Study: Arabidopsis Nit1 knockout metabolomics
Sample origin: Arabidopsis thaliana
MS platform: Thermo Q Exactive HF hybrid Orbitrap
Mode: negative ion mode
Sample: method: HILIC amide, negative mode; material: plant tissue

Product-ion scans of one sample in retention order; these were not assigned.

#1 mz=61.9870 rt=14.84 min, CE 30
61.987:999

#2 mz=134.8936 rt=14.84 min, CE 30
134.894:999 65.075:16 55.993:19

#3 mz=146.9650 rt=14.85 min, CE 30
61.987:999

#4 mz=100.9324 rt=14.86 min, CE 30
100.932:999 73.028:52 62.923:16 59.063:17 59.012:31 52.053:16

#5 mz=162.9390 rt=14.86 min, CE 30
116.920:32 61.987:999

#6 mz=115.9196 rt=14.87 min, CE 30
115.920:999 66.266:270 59.205:226 57.671:215 51.659:265

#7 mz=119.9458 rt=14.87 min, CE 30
61.987:999

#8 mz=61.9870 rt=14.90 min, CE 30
61.987:999

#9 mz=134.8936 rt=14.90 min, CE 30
134.894:999 103.865:18 51.073:12

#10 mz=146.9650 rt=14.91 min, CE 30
61.987:999

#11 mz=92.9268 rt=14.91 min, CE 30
92.927:999 89.267:188 61.674:188

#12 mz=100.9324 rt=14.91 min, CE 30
100.932:999 85.927:13 73.028:22 59.013:18

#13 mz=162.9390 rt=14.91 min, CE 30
61.987:999

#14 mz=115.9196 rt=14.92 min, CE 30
115.920:999 93.869:194 89.014:263

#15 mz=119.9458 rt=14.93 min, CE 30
119.946:21 61.987:999

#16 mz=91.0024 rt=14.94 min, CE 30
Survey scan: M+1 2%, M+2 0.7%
62.979:999

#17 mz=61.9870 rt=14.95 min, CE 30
61.987:999

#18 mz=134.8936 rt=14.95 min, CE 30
134.894:999 122.929:14

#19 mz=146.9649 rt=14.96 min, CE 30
61.987:999

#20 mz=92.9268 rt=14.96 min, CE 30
92.927:999 86.146:123 54.397:119 50.556:135 50.082:155

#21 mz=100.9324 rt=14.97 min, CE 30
100.932:999 96.886:17 73.028:80 63.047:16 59.013:24

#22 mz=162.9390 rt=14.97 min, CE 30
61.987:999

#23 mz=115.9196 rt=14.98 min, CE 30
115.920:999 108.688:203 89.013:275 66.709:233 61.778:196 53.492:215

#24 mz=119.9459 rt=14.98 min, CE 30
61.987:999

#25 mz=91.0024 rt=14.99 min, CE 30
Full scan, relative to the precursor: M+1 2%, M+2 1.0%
52.743:999

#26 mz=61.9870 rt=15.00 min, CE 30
61.987:999
